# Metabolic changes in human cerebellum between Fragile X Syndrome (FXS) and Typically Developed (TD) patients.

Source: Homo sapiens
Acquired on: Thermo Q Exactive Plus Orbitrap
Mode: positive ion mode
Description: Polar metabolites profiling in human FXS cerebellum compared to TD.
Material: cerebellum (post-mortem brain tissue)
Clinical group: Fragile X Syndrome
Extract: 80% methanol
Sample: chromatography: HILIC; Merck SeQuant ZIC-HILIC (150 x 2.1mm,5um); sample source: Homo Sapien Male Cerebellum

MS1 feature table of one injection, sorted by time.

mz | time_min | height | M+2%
505.411 | 2.01 | 2.8e4 | -
348.202 | 2.01 | 2.7e4 | -
158.081 | 2.01 | 2.2e4 | -
340.284 | 2.01 | 2.0e4 | -
442.337 | 2.03 | 1.4e5 | -
177.055 | 2.03 | 4.4e4 | -
358.295 | 2.03 | 3.2e4 | -
685.203 | 2.03 | 2.9e4 | -
150.027 | 2.03 | 2.6e4 | -
243.183 | 2.06 | 1.6e5 | -
384.295 | 2.06 | 9.4e4 | -
206.025 | 2.06 | 7.5e4 | -
113.060 | 2.06 | 6.2e4 | -
123.080 | 2.06 | 4.9e4 | -
408.258 | 2.06 | 2.7e4 | -
533.540 | 2.06 | 2.4e4 | -
123.117 | 2.06 | 2.3e4 | -
731.605 | 2.08 | 4.4e4 | -
367.269 | 2.08 | 3.5e4 | -
155.107 | 2.08 | 3.4e4 | -
242.175 | 2.08 | 3.2e4 | -
239.128 | 2.08 | 3.0e4 | -
91.095 | 2.08 | 2.4e4 | -
186.197 | 2.08 | 1.8e4 | -
228.196 | 2.10 | 1.6e5 | -
255.159 | 2.10 | 1.2e5 | -
272.186 | 2.10 | 1.1e5 | -
163.075 | 2.10 | 7.0e4 | -
98.985 | 2.10 | 6.1e4 | -
108.081 | 2.10 | 3.4e4 | -
159.157 | 2.10 | 2.9e4 | -
400.305 | 2.10 | 2.7e4 | -
258.170 | 2.10 | 2.6e4 | -
153.091 | 2.10 | 2.3e4 | -
87.045 | 2.10 | 2.1e4 | -
215.154 | 2.13 | 1.5e5 | -
172.170 | 2.13 | 1.3e5 | -
331.205 | 2.13 | 6.5e4 | -
326.254 | 2.13 | 6.1e4 | -
382.041 | 2.13 | 6.0e4 | -
273.254 | 2.13 | 4.3e4 | -
212.118 | 2.13 | 4.2e4 | -
348.238 | 2.13 | 4.1e4 | -
113.112 | 2.13 | 3.4e4 | -
332.207 | 2.13 | 3.3e4 | -
377.229 | 2.13 | 2.9e4 | -
850.783 | 2.13 | 2.7e4 | -
209.154 | 2.13 | 2.7e4 | -
280.097 | 2.13 | 2.6e4 | -
272.258 | 2.13 | 2.5e4 | -
171.142 | 2.13 | 2.2e4 | -
533.387 | 2.13 | 2.2e4 | -
225.149 | 2.13 | 1.9e4 | -
214.180 | 2.15 | 6.1e4 | -
524.371 | 2.15 | 3.3e4 | -
256.263 | 2.15 | 2.2e4 | -
120.066 | 2.15 | 1.8e4 | -
342.249 | 2.18 | 7.0e4 | -
426.270 | 2.18 | 5.9e4 | -
386.274 | 2.18 | 5.1e4 | -
298.223 | 2.18 | 3.2e4 | -
290.196 | 2.18 | 2.7e4 | -
182.009 | 2.18 | 2.0e4 | -
204.105 | 2.20 | 1.2e5 | -
185.201 | 2.20 | 5.9e4 | -
123.081 | 2.20 | 5.6e4 | -
496.340 | 2.20 | 4.8e4 | -
258.206 | 2.20 | 3.6e4 | -
200.165 | 2.20 | 3.6e4 | -
444.332 | 2.20 | 3.4e4 | -
325.222 | 2.20 | 3.3e4 | -
758.221 | 2.20 | 3.3e4 | -
368.228 | 2.20 | 3.1e4 | -
141.091 | 2.20 | 2.7e4 | -
274.201 | 2.20 | 2.6e4 | -
416.286 | 2.20 | 2.5e4 | -
753.518 | 2.20 | 2.4e4 | -
281.196 | 2.23 | 8.2e4 | -
372.259 | 2.23 | 8.1e4 | -
306.191 | 2.23 | 6.6e4 | -
216.196 | 2.23 | 5.5e4 | -
416.301 | 2.23 | 4.7e4 | -
364.233 | 2.23 | 4.5e4 | -
410.275 | 2.23 | 3.7e4 | -
336.238 | 2.23 | 3.2e4 | -
370.233 | 2.23 | 2.7e4 | -
115.076 | 2.23 | 2.7e4 | -
286.212 | 2.23 | 2.6e4 | -
152.071 | 2.23 | 2.2e4 | -
107.050 | 2.23 | 1.9e4 | -
328.233 | 2.25 | 9.6e4 | -
237.170 | 2.25 | 6.0e4 | -
360.202 | 2.25 | 5.3e4 | -
97.065 | 2.25 | 3.9e4 | -
136.112 | 2.25 | 3.6e4 | -
183.102 | 2.25 | 2.4e4 | -
132.089 | 2.25 | 1.8e4 | -
267.180 | 2.27 | 9.6e4 | -
287.081 | 2.27 | 7.9e4 | -
421.248 | 2.27 | 6.5e4 | -
124.087 | 2.27 | 5.7e4 | -
186.149 | 2.27 | 3.3e4 | -
279.170 | 2.27 | 3.2e4 | -
376.190 | 2.27 | 2.3e4 | -
81.070 | 2.27 | 2.2e4 | -
669.621 | 2.27 | 2.0e4 | -
358.243 | 2.30 | 5.6e4 | -
305.153 | 2.30 | 5.4e4 | -
198.185 | 2.30 | 4.7e4 | -
113.103 | 2.30 | 3.8e4 | -
432.280 | 2.30 | 3.3e4 | -
206.083 | 2.30 | 3.1e4 | -
433.254 | 2.30 | 2.3e4 | -
909.865 | 2.30 | 2.2e4 | -
223.154 | 2.32 | 1.5e5 | -
193.144 | 2.32 | 6.4e4 | -
343.295 | 2.32 | 6.3e4 | -
83.050 | 2.32 | 2.1e4 | -
290.269 | 2.32 | 2.0e4 | -
388.254 | 2.35 | 8.2e4 | -
314.217 | 2.35 | 8.1e4 | -
177.112 | 2.35 | 7.4e4 | -
212.165 | 2.37 | 1.6e5 | -
344.228 | 2.37 | 1.5e5 | -
230.175 | 2.37 | 1.4e5 | -
253.165 | 2.37 | 7.1e4 | -
245.186 | 2.37 | 7.0e4 | -
184.170 | 2.37 | 3.0e4 | -
304.300 | 2.37 | 2.3e4 | -
283.175 | 2.40 | 1.5e5 | -
199.108 | 2.40 | 8.4e4 | -
265.155 | 2.40 | 7.3e4 | -
285.200 | 2.40 | 6.6e4 | -
275.233 | 2.40 | 5.9e4 | -
163.123 | 2.40 | 4.2e4 | -
297.058 | 2.40 | 3.0e4 | -
195.088 | 2.40 | 2.9e4 | -
244.155 | 2.40 | 2.6e4 | -
258.170 | 2.40 | 2.3e4 | -
223.119 | 2.40 | 2.1e4 | -
168.102 | 2.40 | 1.8e4 | -
301.176 | 2.42 | 1.3e5 | -
366.139 | 2.42 | 1.1e5 | -
275.160 | 2.42 | 1.1e5 | -
209.138 | 2.42 | 8.9e4 | -
261.145 | 2.42 | 6.9e4 | -
158.118 | 2.42 | 6.4e4 | -
216.159 | 2.42 | 6.3e4 | -
198.149 | 2.42 | 4.9e4 | -
284.206 | 2.42 | 4.8e4 | -
133.086 | 2.42 | 3.6e4 | -
316.175 | 2.42 | 3.3e4 | -
200.128 | 2.42 | 3.0e4 | -
278.248 | 2.42 | 2.9e4 | -
240.181 | 2.42 | 2.9e4 | -
392.287 | 2.42 | 2.5e4 | -
283.165 | 2.42 | 2.5e4 | -
201.160 | 2.42 | 2.2e4 | -
245.150 | 2.42 | 2.1e4 | -
138.055 | 2.42 | 2.1e4 | -
238.107 | 2.42 | 2.1e4 | -
181.122 | 2.42 | 2.0e4 | -
263.139 | 2.45 | 1.3e5 | -
292.103 | 2.45 | 1.1e5 | -
186.113 | 2.45 | 1.0e5 | -
212.087 | 2.45 | 9.8e4 | -
919.493 | 2.45 | 8.8e4 | -
402.233 | 2.45 | 4.9e4 | -
328.223 | 2.45 | 4.7e4 | -
402.212 | 2.45 | 4.6e4 | -
243.134 | 2.45 | 4.1e4 | -
933.508 | 2.45 | 3.8e4 | -
295.165 | 2.45 | 3.5e4 | -
171.142 | 2.45 | 3.4e4 | -
423.183 | 2.45 | 3.2e4 | -
204.123 | 2.45 | 3.2e4 | -
174.112 | 2.45 | 3.2e4 | -
184.133 | 2.45 | 2.2e4 | -
204.087 | 2.45 | 2.0e4 | -
214.144 | 2.45 | 2.0e4 | -
239.106 | 2.47 | 4.4e4 | -
157.994 | 2.47 | 3.5e4 | -
212.149 | 2.47 | 3.2e4 | -
225.135 | 2.47 | 3.2e4 | -
174.149 | 2.47 | 2.6e4 | -
212.106 | 2.49 | 7.2e4 | -
212.104 | 2.49 | 6.4e4 | -
126.991 | 2.49 | 2.8e4 | -
172.112 | 2.49 | 2.8e4 | -
200.237 | 2.49 | 2.5e4 | -
110.097 | 2.49 | 2.2e4 | -
169.097 | 2.49 | 1.8e4 | -
138.091 | 2.49 | 1.8e4 | -
124.087 | 2.52 | 6.0e4 | -
300.195 | 2.52 | 4.6e4 | -
140.107 | 2.52 | 3.6e4 | -
212.081 | 2.52 | 3.1e4 | -
128.071 | 2.52 | 2.9e4 | -
131.997 | 2.52 | 2.8e4 | -
141.983 | 2.52 | 2.6e4 | -
227.176 | 2.52 | 2.6e4 | -
400.378 | 2.52 | 2.4e4 | -
157.984 | 2.52 | 2.4e4 | -
150.128 | 2.52 | 2.4e4 | -
208.133 | 2.52 | 2.4e4 | -
176.092 | 2.52 | 2.2e4 | -
107.050 | 2.52 | 1.9e4 | -
186.196 | 2.52 | 1.8e4 | -
156.102 | 2.54 | 2.8e4 | -
117.066 | 2.54 | 2.8e4 | -
251.054 | 2.54 | 2.7e4 | -
212.109 | 2.54 | 2.4e4 | -
164.136 | 2.54 | 2.1e4 | -
250.927 | 2.54 | 1.7e4 | -
112.018 | 2.57 | 3.4e4 | -
110.060 | 2.57 | 3.2e4 | -
307.997 | 2.57 | 2.5e4 | -
184.170 | 2.57 | 1.4e4 | -
74.099 | 2.59 | 3.8e4 | -
134.118 | 2.59 | 3.4e4 | -
328.296 | 2.59 | 3.3e4 | -
134.081 | 2.59 | 3.2e4 | -
334.172 | 2.59 | 2.8e4 | -
286.212 | 2.59 | 2.8e4 | -
231.134 | 2.59 | 2.6e4 | -
99.100 | 2.59 | 2.1e4 | -
307.949 | 2.59 | 2.0e4 | -
180.159 | 2.62 | 2.4e4 | -
418.380 | 2.62 | 2.1e4 | -
536.165 | 2.62 | 2.0e4 | -
162.058 | 2.64 | 4.5e4 | -
82.066 | 2.64 | 2.4e4 | -
155.107 | 2.64 | 2.0e4 | -
113.104 | 2.67 | 4.2e4 | -
113.112 | 2.67 | 3.8e4 | -
212.081 | 2.67 | 2.5e4 | -
236.073 | 2.67 | 2.5e4 | -
122.086 | 2.67 | 2.3e4 | -
187.131 | 2.67 | 1.7e4 | -
152.071 | 2.69 | 4.5e4 | -
684.202 | 2.69 | 2.9e4 | -
314.181 | 2.69 | 2.6e4 | -
146.165 | 2.69 | 2.4e4 | -
112.089 | 2.69 | 1.6e4 | -
126.066 | 2.71 | 2.7e4 | -
209.069 | 2.71 | 2.1e4 | -
120.066 | 2.71 | 2.0e4 | -
127.073 | 2.71 | 1.9e4 | -
258.243 | 2.71 | 1.5e4 | -
193.095 | 2.74 | 2.8e4 | -
308.279 | 2.74 | 2.3e4 | -
466.410 | 2.74 | 2.1e4 | -
342.300 | 2.74 | 1.8e4 | -
195.138 | 2.74 | 1.8e4 | -
165.139 | 2.74 | 1.7e4 | -
285.335 | 2.74 | 1.6e4 | -
138.091 | 2.76 | 2.7e4 | -
122.097 | 2.76 | 2.6e4 | -
84.064 | 2.76 | 2.2e4 | -
141.102 | 2.76 | 2.0e4 | -
168.102 | 2.76 | 1.9e4 | -
229.236 | 2.76 | 1.8e4 | -
108.081 | 2.79 | 3.1e4 | -
162.907 | 2.79 | 2.5e4 | -
344.227 | 2.79 | 2.2e4 | -
188.092 | 2.79 | 2.2e4 | -
759.222 | 2.79 | 1.8e4 | -
452.394 | 2.79 | 1.5e4 | -
176.144 | 2.81 | 2.0e4 | -
876.801 | 2.81 | 1.7e4 | -
131.082 | 2.81 | 1.6e4 | -
171.186 | 2.84 | 9.2e4 | -
417.314 | 2.84 | 2.3e4 | -
171.142 | 2.84 | 2.2e4 | -
138.066 | 2.84 | 1.9e4 | -
164.107 | 2.86 | 1.7e4 | -
180.138 | 2.86 | 1.7e4 | -
144.065 | 2.88 | 3.1e4 | -
245.149 | 2.88 | 2.2e4 | -
231.112 | 2.88 | 2.1e4 | -
200.165 | 2.88 | 2.0e4 | -
119.126 | 2.88 | 2.0e4 | -
251.054 | 2.88 | 1.9e4 | -
133.101 | 2.88 | 1.8e4 | -
145.986 | 2.91 | 4.4e4 | -
437.345 | 2.91 | 2.7e4 | -
87.056 | 2.91 | 2.5e4 | -
371.162 | 2.91 | 2.0e4 | -
212.033 | 2.91 | 1.9e4 | -
138.055 | 2.91 | 1.8e4 | -
112.100 | 2.91 | 1.8e4 | -
822.753 | 2.91 | 1.7e4 | -
225.124 | 2.91 | 1.7e4 | -
394.353 | 2.91 | 1.6e4 | -
382.041 | 2.93 | 6.1e4 | -
159.157 | 2.93 | 2.7e4 | -
640.587 | 2.93 | 2.4e4 | -
280.096 | 2.93 | 1.9e4 | -
215.154 | 2.96 | 1.4e5 | -
168.123 | 2.96 | 2.9e4 | -
211.169 | 2.96 | 2.1e4 | -
144.065 | 2.98 | 3.9e4 | -
150.027 | 2.98 | 2.6e4 | -
193.122 | 2.98 | 2.3e4 | -
150.091 | 2.98 | 2.3e4 | -
186.197 | 2.98 | 1.9e4 | -
174.112 | 2.98 | 1.8e4 | -
533.540 | 3.01 | 2.3e4 | -
639.611 | 3.01 | 2.3e4 | -
90.080 | 3.01 | 2.0e4 | -
173.165 | 3.01 | 1.9e4 | -
230.175 | 3.01 | 1.9e4 | -
697.653 | 3.01 | 1.5e4 | -
824.768 | 3.03 | 3.7e4 | -
286.144 | 3.03 | 3.4e4 | -
193.095 | 3.03 | 2.4e4 | -
418.379 | 3.03 | 2.3e4 | -
554.462 | 3.03 | 2.0e4 | -
372.257 | 3.03 | 2.0e4 | -
600.467 | 3.03 | 1.9e4 | -
296.045 | 3.03 | 1.8e4 | -
908.862 | 3.06 | 3.1e4 | -
880.830 | 3.06 | 3.1e4 | -
183.113 | 3.06 | 2.8e4 | -
234.185 | 3.06 | 2.8e4 | -
217.155 | 3.06 | 2.6e4 | -
236.073 | 3.06 | 2.2e4 | -
328.223 | 3.06 | 2.1e4 | -
207.142 | 3.06 | 2.0e4 | -
533.388 | 3.06 | 1.7e4 | -
850.784 | 3.08 | 2.4e4 | -
97.040 | 3.08 | 2.1e4 | -
667.642 | 3.08 | 1.9e4 | -
118.069 | 3.10 | 3.3e4 | -
838.783 | 3.10 | 2.5e4 | -
577.469 | 3.10 | 2.1e4 | -
810.753 | 3.10 | 2.1e4 | -
184.170 | 3.10 | 2.0e4 | -
100.051 | 3.10 | 1.5e4 | -
233.915 | 3.13 | 1.3e5 | -
124.087 | 3.13 | 4.6e4 | -
852.800 | 3.13 | 4.1e4 | -
551.632 | 3.13 | 3.9e4 | -
388.254 | 3.13 | 2.9e4 | -
522.597 | 3.13 | 2.2e4 | -
208.133 | 3.13 | 2.2e4 | -
350.326 | 3.13 | 1.9e4 | -
201.160 | 3.13 | 1.8e4 | -
300.202 | 3.15 | 2.5e4 | -
278.248 | 3.15 | 2.4e4 | -
369.383 | 3.15 | 2.3e4 | -
122.097 | 3.15 | 2.2e4 | -
153.102 | 3.15 | 2.0e4 | -
163.123 | 3.15 | 2.0e4 | -
112.018 | 3.18 | 3.3e4 | -
98.060 | 3.18 | 1.9e4 | -
79.022 | 3.23 | 5.4e4 | -
88.073 | 3.23 | 5.1e4 | -
113.104 | 3.23 | 4.3e4 | -
171.142 | 3.23 | 3.1e4 | -
300.195 | 3.23 | 3.1e4 | -
332.331 | 3.23 | 2.8e4 | -
240.142 | 3.23 | 2.4e4 | -
132.089 | 3.23 | 2.1e4 | -
392.287 | 3.23 | 2.1e4 | -
165.102 | 3.23 | 1.9e4 | -
88.080 | 3.23 | 1.7e4 | -
190.050 | 3.25 | 1.2e5 | -
124.053 | 3.25 | 1.1e5 | -
144.066 | 3.25 | 7.3e4 | -
310.176 | 3.25 | 5.8e4 | -
119.061 | 3.25 | 3.9e4 | -
164.082 | 3.25 | 3.3e4 | -
556.441 | 3.25 | 2.8e4 | -
272.258 | 3.25 | 2.8e4 | -
290.269 | 3.25 | 2.6e4 | -
151.087 | 3.25 | 2.3e4 | -
127.073 | 3.25 | 2.0e4 | -
377.229 | 3.28 | 2.6e4 | -
212.165 | 3.28 | 2.1e4 | -
438.378 | 3.28 | 2.1e4 | -
174.058 | 3.28 | 2.0e4 | -
192.069 | 3.30 | 1.2e5 | -
696.649 | 3.30 | 3.6e4 | -
166.086 | 3.30 | 2.9e4 | -
212.080 | 3.30 | 2.2e4 | -
314.180 | 3.30 | 2.1e4 | -
267.134 | 3.30 | 2.0e4 | -
408.368 | 3.30 | 1.6e4 | -
154.050 | 3.32 | 5.8e4 | -
136.039 | 3.32 | 5.4e4 | -
177.066 | 3.32 | 3.8e4 | -
218.175 | 3.32 | 2.9e4 | -
126.991 | 3.32 | 2.5e4 | -
130.050 | 3.32 | 2.4e4 | -
256.175 | 3.32 | 2.3e4 | -
133.101 | 3.32 | 2.1e4 | -
164.136 | 3.32 | 1.8e4 | -
74.099 | 3.35 | 3.3e4 | -
113.112 | 3.35 | 3.2e4 | -
